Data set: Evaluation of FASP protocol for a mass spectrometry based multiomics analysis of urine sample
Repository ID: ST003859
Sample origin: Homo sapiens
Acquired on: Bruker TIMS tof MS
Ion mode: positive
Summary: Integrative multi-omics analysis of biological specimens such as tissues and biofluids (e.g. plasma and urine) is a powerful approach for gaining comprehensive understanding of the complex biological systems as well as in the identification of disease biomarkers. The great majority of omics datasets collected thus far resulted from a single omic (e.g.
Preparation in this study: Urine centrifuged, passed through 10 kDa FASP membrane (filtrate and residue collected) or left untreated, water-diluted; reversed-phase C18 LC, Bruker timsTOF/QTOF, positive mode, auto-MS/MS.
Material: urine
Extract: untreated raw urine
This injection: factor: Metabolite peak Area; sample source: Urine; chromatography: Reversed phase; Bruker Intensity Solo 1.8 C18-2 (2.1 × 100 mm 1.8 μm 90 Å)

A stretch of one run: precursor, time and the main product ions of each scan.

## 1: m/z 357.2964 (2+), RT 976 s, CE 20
strong (>30%): 359.238 274.141 359.210 359.254 184.069
medium (5-30%): 47.733 49.279 55.875 64.437 97.400

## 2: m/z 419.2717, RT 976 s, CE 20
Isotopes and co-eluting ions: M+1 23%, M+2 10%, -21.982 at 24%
strong (>30%): 419.271
medium (5-30%): 122.970 139.003 294.131 375.227 354.179 358.163 142.059
weak (<5%): 185.992 170.993

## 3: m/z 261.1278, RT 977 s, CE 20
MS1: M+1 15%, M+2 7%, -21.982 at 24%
strong (>30%): 261.130 90.977
medium (5-30%): 120.962 207.001 215.780 246.261

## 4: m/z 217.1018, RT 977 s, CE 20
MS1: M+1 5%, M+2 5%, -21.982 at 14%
strong (>30%): 70.065 137.095
medium (5-30%): 92.019 152.157 177.109 186.978 207.146

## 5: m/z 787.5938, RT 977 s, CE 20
strong (>30%): 184.071
medium (5-30%): 787.592 124.997
weak (<5%): 185.074 785.641

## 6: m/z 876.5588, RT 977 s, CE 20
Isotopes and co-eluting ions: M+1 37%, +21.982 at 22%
strong (>30%): 146.979 626.574 808.574
medium (5-30%): 809.576 627.582 748.544 751.507 806.550 599.484 874.547

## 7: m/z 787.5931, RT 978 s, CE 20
strong (>30%): 184.070
medium (5-30%): 787.591 185.074
weak (<5%): 785.570 785.642 124.998 186.077

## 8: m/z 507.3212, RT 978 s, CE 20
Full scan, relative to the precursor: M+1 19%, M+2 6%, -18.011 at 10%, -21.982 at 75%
strong (>30%): 507.319
medium (5-30%): 55.053 209.110 154.911 48.918 97.947 200.771 210.927 233.890 250.302

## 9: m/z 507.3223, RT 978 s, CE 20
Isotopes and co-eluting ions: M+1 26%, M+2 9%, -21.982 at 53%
strong (>30%): 507.323
medium (5-30%): 57.068 273.216 422.214
weak (<5%): 279.011 47.013 143.979 199.136 238.295 245.807

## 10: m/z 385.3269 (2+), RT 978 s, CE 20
strong (>30%): 184.071 264.264
medium (5-30%): 41.039 263.252 45.032 81.069 71.072 57.071 236.231 320.322

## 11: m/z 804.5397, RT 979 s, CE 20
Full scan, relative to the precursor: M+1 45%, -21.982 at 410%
strong (>30%): 804.538 184.071 621.473
medium (5-30%): 146.979 622.479 313.271 780.535 649.511 543.512 745.467

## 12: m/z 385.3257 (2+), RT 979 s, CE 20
strong (>30%): 184.069 57.070 264.263
medium (5-30%): 79.054 86.096 387.287 121.064 223.205 185.067 262.251

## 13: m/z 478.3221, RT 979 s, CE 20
strong (>30%): 57.031 210.145 181.023 341.257 409.285
medium (5-30%): 478.327 45.378 45.940 87.961 93.615

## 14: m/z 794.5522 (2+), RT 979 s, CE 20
strong (>30%): 184.071 146.979 782.555
medium (5-30%): 808.575 781.545 796.606 804.537 780.539 796.514 733.509

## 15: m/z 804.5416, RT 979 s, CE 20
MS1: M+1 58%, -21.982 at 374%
strong (>30%): 804.539 184.070 146.980
medium (5-30%): 621.477 622.482 599.494 313.271 622.543 574.558 624.560

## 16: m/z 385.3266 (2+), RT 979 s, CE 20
strong (>30%): 184.071 264.266 57.070 55.054 85.100 661.116 65.039 265.272 132.064 43.054

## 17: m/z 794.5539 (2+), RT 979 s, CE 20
strong (>30%): 184.071 146.979 781.544 796.514 782.557
medium (5-30%): 794.558 621.475 805.551 809.578 792.577

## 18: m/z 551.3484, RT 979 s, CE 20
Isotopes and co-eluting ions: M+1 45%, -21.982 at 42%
strong (>30%): 551.349
medium (5-30%): 454.288 441.525 465.238 323.272 533.467 320.087 490.019
weak (<5%): 64.064 178.799

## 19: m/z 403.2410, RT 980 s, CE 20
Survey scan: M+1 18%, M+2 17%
strong (>30%): 403.241 43.053 303.216 184.071 185.076
medium (5-30%): 290.045 283.252 67.974 152.036 153.147

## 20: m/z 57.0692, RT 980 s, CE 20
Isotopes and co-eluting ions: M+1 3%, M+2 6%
strong (>30%): 44.494

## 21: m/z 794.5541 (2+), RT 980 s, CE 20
strong (>30%): 184.070 780.541
medium (5-30%): 782.555 796.519 86.095 792.582 146.980 783.555 599.491 806.555

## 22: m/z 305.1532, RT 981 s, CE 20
strong (>30%): 305.151 120.108
medium (5-30%): 194.135 55.053 40.399 45.091 62.332 64.778 65.061 66.448

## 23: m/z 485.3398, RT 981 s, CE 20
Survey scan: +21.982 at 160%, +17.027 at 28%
strong (>30%): 43.053 115.056 122.102 315.175 117.070 247.206 181.118 359.201
medium (5-30%): 82.975 270.134

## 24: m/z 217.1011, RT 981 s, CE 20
strong (>30%): 88.969
medium (5-30%): 54.998 69.768 105.194 135.874 163.601 197.365 213.583

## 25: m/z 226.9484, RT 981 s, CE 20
strong (>30%): 45.033 54.041
medium (5-30%): 53.267 54.034 69.380 80.294 80.440 92.246 115.987 129.405

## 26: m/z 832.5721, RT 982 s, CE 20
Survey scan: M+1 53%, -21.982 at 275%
strong (>30%): 832.569 146.980 649.508 652.593 650.508 650.576 184.071
medium (5-30%): 627.528 776.588 651.576

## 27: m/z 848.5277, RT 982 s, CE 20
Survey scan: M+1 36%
strong (>30%): 780.541 597.472 184.070 848.529 575.500 146.978 805.537 97.099
medium (5-30%): 526.246 598.478

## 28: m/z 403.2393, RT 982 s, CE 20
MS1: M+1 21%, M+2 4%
strong (>30%): 403.240 184.069
medium (5-30%): 283.264 342.905 124.997 70.064 278.279 128.984 324.155 264.260

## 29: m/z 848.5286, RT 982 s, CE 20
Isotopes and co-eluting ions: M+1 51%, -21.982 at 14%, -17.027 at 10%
strong (>30%): 146.980 597.476 848.537 781.613 780.539 782.559 721.467 599.493
medium (5-30%): 195.137 441.238

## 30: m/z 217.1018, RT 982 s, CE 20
strong (>30%): 53.038 142.074 217.103
medium (5-30%): 73.935 117.939 163.919 165.100 184.100

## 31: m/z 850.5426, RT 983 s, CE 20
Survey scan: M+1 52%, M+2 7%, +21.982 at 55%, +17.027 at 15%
strong (>30%): 848.530 146.979 721.468 850.541 597.479 782.559 575.496 667.605 780.536 783.566

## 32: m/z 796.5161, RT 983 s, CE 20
strong (>30%): 184.071
medium (5-30%): 146.978 796.513 794.598 185.075 782.559 758.560 780.546 597.473 599.485

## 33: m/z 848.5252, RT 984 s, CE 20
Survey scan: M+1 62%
strong (>30%): 184.069 782.555 599.493 781.537 848.531 780.551 665.496 724.482 721.472 146.980

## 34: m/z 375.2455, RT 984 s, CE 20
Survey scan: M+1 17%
strong (>30%): 375.247
medium (5-30%): 238.903 350.170
weak (<5%): 262.249 317.229 61.935 141.108 154.818 203.847 284.769

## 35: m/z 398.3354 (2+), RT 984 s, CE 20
strong (>30%): 184.071 318.103 262.246 57.068 264.264
medium (5-30%): 45.033 69.067 45.038 309.848 211.144

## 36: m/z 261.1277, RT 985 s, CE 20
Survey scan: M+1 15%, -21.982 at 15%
strong (>30%): 261.128
medium (5-30%): 73.027
weak (<5%): 108.957 115.859 148.049 174.122 237.752

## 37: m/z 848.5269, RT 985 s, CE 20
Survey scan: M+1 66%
strong (>30%): 780.539 146.979 848.535 597.478 184.070 721.469 723.478
medium (5-30%): 135.863 627.530 599.480

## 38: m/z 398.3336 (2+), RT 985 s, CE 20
strong (>30%): 184.071 57.070 318.105 55.053 71.085
medium (5-30%): 264.264 81.055 265.265 45.032 69.069

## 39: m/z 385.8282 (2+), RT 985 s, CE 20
strong (>30%): 124.998 184.071 71.070 104.104 60.078 55.055 43.054 42.032 264.268 367.331

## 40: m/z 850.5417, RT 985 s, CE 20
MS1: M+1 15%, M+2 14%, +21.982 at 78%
strong (>30%): 598.478 780.545 146.980 781.541 666.608 599.482 850.532 86.095 597.480 783.537

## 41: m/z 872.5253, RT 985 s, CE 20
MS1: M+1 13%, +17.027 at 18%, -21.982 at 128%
strong (>30%): 621.476 184.072 804.543 760.576 758.565 806.559 574.482 807.547
medium (5-30%): 755.508 265.952

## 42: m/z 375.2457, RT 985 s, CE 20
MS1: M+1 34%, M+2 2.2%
strong (>30%): 375.245
weak (<5%): 41.038 172.044 245.059 297.122 296.115 65.903 91.117 115.926 118.120

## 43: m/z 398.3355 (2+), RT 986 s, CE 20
strong (>30%): 184.069 57.069 262.251 86.094 65.038 85.098 45.033 124.998 79.054 55.016

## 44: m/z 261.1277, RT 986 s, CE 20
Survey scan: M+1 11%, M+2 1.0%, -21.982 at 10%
strong (>30%): 261.125
medium (5-30%): 141.933 60.092 194.181 248.813

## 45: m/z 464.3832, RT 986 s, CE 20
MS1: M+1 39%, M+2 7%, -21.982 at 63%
strong (>30%): 464.382
weak (<5%): 40.963 270.316 184.070 112.045 337.150 206.184 336.080 405.085 205.989

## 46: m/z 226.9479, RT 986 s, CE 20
strong (>30%): 45.303 46.908 68.579 69.191 82.976 99.441 101.376 117.066 168.608 210.143

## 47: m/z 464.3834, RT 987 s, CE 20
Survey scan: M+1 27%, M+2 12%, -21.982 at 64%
strong (>30%): 464.383
medium (5-30%): 405.087 255.062
weak (<5%): 135.001 289.226 111.039 357.140 435.837 239.955 378.200

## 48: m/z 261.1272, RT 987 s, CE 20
strong (>30%): 261.125
weak (<5%): 59.933 96.003 161.102 201.164 246.044

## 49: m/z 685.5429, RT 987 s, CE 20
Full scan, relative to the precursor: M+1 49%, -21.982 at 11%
strong (>30%): 685.541 317.207 318.208
medium (5-30%): 441.254 294.935 277.216 250.104 671.772 191.081 370.349

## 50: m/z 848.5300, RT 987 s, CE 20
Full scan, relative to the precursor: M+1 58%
strong (>30%): 184.070 780.536 848.524 782.548 146.980 846.522 599.492 781.539 598.485 721.471

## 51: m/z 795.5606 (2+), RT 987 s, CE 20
strong (>30%): 184.071 146.979
medium (5-30%): 782.555 780.537 808.564 783.559 809.570 781.542 810.591 806.557

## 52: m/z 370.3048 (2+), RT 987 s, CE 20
strong (>30%): 262.249 241.189 43.053 41.038 61.038 119.083 58.072 57.069 147.117 133.100

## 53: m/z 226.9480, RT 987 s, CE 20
strong (>30%): 43.053 142.083
medium (5-30%): 58.954 67.932 153.147

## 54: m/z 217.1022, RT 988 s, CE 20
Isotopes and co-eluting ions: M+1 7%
strong (>30%): 217.105
medium (5-30%): 41.712 50.324 53.384 57.450 58.501 88.595 98.482 103.265 111.728

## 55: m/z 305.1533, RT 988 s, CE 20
strong (>30%): 305.152
medium (5-30%): 45.033 212.237
weak (<5%): 110.812 40.199 41.267 45.218 54.411 62.021 81.569

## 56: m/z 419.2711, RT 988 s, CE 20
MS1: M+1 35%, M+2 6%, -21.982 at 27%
strong (>30%): 419.270
medium (5-30%): 60.081 57.039 239.990 52.999 67.058 184.074
weak (<5%): 231.026 245.182 82.071

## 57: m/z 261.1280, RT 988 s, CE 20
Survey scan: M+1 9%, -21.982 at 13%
strong (>30%): 261.128
medium (5-30%): 49.914 63.010 82.989 149.922

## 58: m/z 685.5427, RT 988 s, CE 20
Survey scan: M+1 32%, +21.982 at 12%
strong (>30%): 317.203 685.541
medium (5-30%): 683.424 159.114 270.971 44.048 184.071 159.133 435.303 204.180

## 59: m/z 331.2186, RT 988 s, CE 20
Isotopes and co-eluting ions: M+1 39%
strong (>30%): 331.220 57.070 107.082 240.264
medium (5-30%): 72.987 78.023 101.060 133.089 134.136 184.920

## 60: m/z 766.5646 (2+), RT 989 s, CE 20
strong (>30%): 184.071
medium (5-30%): 766.559 146.980 768.581 568.499 764.583 563.532 768.542 466.445 575.497

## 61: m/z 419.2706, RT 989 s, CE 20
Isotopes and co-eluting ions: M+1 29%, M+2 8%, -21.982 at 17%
strong (>30%): 419.270
medium (5-30%): 391.750 186.074 293.998
weak (<5%): 294.111 184.070 320.120 151.148 155.008 194.836

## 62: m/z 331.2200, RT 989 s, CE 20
strong (>30%): 109.100 57.072 58.063 257.261
medium (5-30%): 156.012 192.869 233.256 272.103 284.753 294.182

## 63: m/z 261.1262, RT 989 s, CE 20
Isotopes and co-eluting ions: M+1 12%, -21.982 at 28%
strong (>30%): 217.982
medium (5-30%): 90.859 94.885 97.003 129.838 196.051 223.246 243.899

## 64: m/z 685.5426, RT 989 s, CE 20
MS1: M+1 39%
strong (>30%): 685.545 317.203
medium (5-30%): 124.081 318.205 55.054 413.126 185.078 683.432 360.071 302.180

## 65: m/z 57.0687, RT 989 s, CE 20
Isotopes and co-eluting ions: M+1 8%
strong (>30%): 56.131

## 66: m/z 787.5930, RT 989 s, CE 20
strong (>30%): 184.071
medium (5-30%): 185.074 787.591
weak (<5%): 124.997 785.639 785.571 146.980

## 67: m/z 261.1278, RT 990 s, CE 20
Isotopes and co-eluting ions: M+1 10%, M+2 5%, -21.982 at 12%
strong (>30%): 261.126 61.039
medium (5-30%): 86.976 144.055 152.945 170.028 204.063

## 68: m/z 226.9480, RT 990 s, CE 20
strong (>30%): 106.063 163.109
medium (5-30%): 44.427 69.897 74.022 75.894 78.493 105.946 127.858 133.089

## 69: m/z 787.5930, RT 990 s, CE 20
strong (>30%): 184.070
medium (5-30%): 787.592 185.074
weak (<5%): 124.998 785.572 785.643

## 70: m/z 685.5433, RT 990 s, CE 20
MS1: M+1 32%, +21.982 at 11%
strong (>30%): 685.546 317.203
medium (5-30%): 318.204 147.116 185.074 675.439 184.887 184.074 550.743 219.207

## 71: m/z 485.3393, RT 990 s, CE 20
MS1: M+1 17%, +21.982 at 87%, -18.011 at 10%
strong (>30%): 83.048 292.231 71.081 377.040 311.214 209.115 315.171 148.980 149.094
medium (5-30%): 50.072

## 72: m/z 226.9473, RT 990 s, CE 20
strong (>30%): 45.033
medium (5-30%): 56.056 43.654 46.242 59.351 72.215 79.451 79.555 80.847 104.295

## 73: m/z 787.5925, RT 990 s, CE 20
strong (>30%): 184.071
medium (5-30%): 787.592 185.074
weak (<5%): 124.998

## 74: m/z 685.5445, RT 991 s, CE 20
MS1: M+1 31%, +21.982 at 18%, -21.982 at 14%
strong (>30%): 685.542 317.203
medium (5-30%): 623.871 222.087 184.073 270.973 318.210 139.075 464.384 370.302

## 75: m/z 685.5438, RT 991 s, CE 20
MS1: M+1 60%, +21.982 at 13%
strong (>30%): 685.543 317.205
medium (5-30%): 249.245 147.114 464.383 463.341 317.229
weak (<5%): 406.319 47.011 247.036

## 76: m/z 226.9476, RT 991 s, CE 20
strong (>30%): 120.079 45.033
medium (5-30%): 42.147 50.101 50.451 54.755 56.719 68.938 81.984 114.254

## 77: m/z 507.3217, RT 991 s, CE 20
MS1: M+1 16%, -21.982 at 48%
strong (>30%): 507.325
medium (5-30%): 179.066 209.075 318.099 386.755 252.129 156.906 178.179
weak (<5%): 64.937 76.037

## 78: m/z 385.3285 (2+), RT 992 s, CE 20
strong (>30%): 184.073 124.998 236.233 57.033 79.823 264.263 71.073
medium (5-30%): 55.053 138.128 67.054

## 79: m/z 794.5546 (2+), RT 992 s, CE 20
strong (>30%): 184.070 146.979
medium (5-30%): 782.558 796.607 780.544 721.471 808.573 804.539 781.546 796.514

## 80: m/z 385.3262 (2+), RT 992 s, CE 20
strong (>30%): 184.071 264.265
medium (5-30%): 185.069 56.048 57.069 387.185 402.270 276.138 339.199 236.233

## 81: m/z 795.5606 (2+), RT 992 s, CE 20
strong (>30%): 184.071 146.980
medium (5-30%): 780.541 783.557 809.573 599.493 782.553 808.559 810.583 162.953

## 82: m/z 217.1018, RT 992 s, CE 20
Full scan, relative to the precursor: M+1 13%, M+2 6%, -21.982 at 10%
strong (>30%): 217.102 50.908 58.919 74.065 98.133 122.895 160.038 165.816 173.211 189.851

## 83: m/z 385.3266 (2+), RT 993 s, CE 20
strong (>30%): 184.071 124.998 264.258 55.054
medium (5-30%): 340.352 147.117 184.091 185.074 86.094 368.386

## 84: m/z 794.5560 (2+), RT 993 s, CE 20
strong (>30%): 184.071 146.978 780.542 794.556
medium (5-30%): 782.554 804.539 796.515 808.575 832.569 810.582

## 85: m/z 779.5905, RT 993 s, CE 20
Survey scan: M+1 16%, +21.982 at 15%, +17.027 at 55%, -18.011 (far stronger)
strong (>30%): 184.071 146.979
medium (5-30%): 575.494 597.477 577.512 576.499 779.591
weak (<5%): 67.053 57.069 147.984

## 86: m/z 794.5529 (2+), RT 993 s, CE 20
strong (>30%): 184.070 146.979
medium (5-30%): 805.539 782.554 780.537 809.637 86.095 781.544 808.575 796.515

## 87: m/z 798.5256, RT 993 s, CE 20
strong (>30%): 184.071
medium (5-30%): 124.998 798.527 783.564 796.512 796.560 185.075 146.980
weak (<5%): 781.542 69.069

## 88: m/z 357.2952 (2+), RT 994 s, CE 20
strong (>30%): 264.262 60.043 359.216 276.152 88.023 359.251 53.037
medium (5-30%): 184.076 43.069 96.595

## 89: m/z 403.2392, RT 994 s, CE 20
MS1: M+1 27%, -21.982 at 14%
strong (>30%): 403.240
medium (5-30%): 124.997 81.068 239.063 325.268 184.069 283.264 322.140
weak (<5%): 99.095 153.056

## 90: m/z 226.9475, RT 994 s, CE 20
strong (>30%): 60.040 134.109
medium (5-30%): 51.384 59.923 63.359 72.159 109.980 111.972 209.778 217.868

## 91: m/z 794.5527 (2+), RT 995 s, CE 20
strong (>30%): 184.071 146.980
medium (5-30%): 782.555 780.539 804.535 808.572 796.507 781.544 783.559 794.551

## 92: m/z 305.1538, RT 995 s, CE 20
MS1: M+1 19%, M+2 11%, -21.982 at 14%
strong (>30%): 305.154 45.032 58.070 212.237 217.168
medium (5-30%): 157.030 294.074

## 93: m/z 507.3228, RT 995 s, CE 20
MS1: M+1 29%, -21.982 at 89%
strong (>30%): 507.324 97.099
medium (5-30%): 387.078 200.099 58.074 367.243 471.335 349.091
weak (<5%): 53.990 75.891

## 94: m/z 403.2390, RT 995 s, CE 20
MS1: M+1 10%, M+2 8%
strong (>30%): 403.237 260.233 55.053 209.205
medium (5-30%): 184.071 362.910 57.072 96.030 158.877 179.085

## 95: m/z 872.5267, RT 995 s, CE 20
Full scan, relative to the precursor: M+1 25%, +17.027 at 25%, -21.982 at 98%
strong (>30%): 621.474 804.544 184.068 872.514 226.947
medium (5-30%): 754.502 309.275 760.587 781.545 103.019

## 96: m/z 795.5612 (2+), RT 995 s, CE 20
strong (>30%): 184.071 146.980 782.556
medium (5-30%): 780.542 798.527 781.544 185.076 758.557 808.573 804.544

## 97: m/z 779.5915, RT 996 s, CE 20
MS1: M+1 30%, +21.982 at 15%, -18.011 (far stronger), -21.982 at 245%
strong (>30%): 184.071 146.980
medium (5-30%): 597.474 577.511 575.497 721.466 599.493 576.498 124.998 441.234

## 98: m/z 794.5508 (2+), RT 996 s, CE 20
strong (>30%): 184.070 780.541 146.980 804.541 782.551
medium (5-30%): 781.543 805.548 806.550 783.560 794.556

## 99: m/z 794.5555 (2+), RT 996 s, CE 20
strong (>30%): 184.071 146.980 804.537
medium (5-30%): 780.546 782.553 794.561 808.571 810.586 797.518 796.516

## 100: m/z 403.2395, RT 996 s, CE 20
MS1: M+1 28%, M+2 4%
strong (>30%): 403.238
medium (5-30%): 83.085 297.279 184.070 244.077 362.911 124.999 318.975
weak (<5%): 313.845 57.954
